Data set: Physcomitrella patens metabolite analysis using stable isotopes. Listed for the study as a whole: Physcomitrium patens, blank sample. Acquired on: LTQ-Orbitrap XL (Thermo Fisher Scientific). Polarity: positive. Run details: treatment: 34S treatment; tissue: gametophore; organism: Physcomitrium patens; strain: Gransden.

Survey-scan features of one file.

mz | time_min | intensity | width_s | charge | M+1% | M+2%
310.857 | 56.83 | 5.2e4 | 6 | - | - | -
156.991 | 56.83 | 4.6e4 | 6 | - | - | -
511.273 | 56.83 | 4.4e4 | 6 | - | - | -
591.498 | 56.83 | 4.1e4 | 9 | - | - | -
313.905 | 56.83 | 4.1e4 | 6 | - | - | -
293.925 | 56.83 | 3.9e4 | 6 | - | - | -
197.978 | 56.83 | 3.8e4 | 9 | - | - | -
224.992 | 56.83 | 3.8e4 | 6 | - | - | -
801.539 | 56.83 | 3.6e4 | 6 | - | - | -
664.455 | 56.83 | 3.5e4 | 12 | - | - | -
267.978 | 56.83 | 3.3e4 | 9 | - | - | -
225.029 | 56.83 | 3.3e4 | 6 | - | - | -
425.233 | 56.83 | 3.2e4 | 6 | - | - | -
638.439 | 56.83 | 3.2e4 | 6 | - | - | -
205.969 | 56.83 | 3.2e4 | 6 | - | - | -
714.507 | 56.83 | 2.9e4 | 6 | - | - | -
811.495 | 56.83 | 2.7e4 | 6 | - | - | -
708.481 | 56.83 | 2.6e4 | 9 | - | - | -
188.617 | 56.83 | 2.5e4 | 14 | - | - | -
188.614 | 56.83 | 2.4e4 | 9 | - | - | -
783.555 | 56.83 | 2.3e4 | 6 | - | - | -
221.994 | 56.83 | 2.0e4 | 9 | - | - | -
424.732 | 56.83 | 2.0e4 | 9 | - | - | -
188.608 | 56.83 | 2.0e4 | 14 | - | - | -
636.423 | 56.83 | 2.0e4 | 6 | - | - | -
336.895 | 56.83 | 2.0e4 | 9 | - | - | -
188.650 | 56.83 | 1.8e4 | 17 | - | - | -
197.974 | 56.83 | 1.7e4 | 17 | - | - | -
170.961 | 56.87 | 5.1e4 | 9 | - | - | -
215.980 | 56.87 | 4.8e4 | 9 | - | - | -
308.858 | 56.87 | 3.0e4 | 7 | - | - | -
422.728 | 56.87 | 2.6e4 | 9 | - | - | -
133.927 | 56.87 | 1.9e4 | 7 | - | - | -
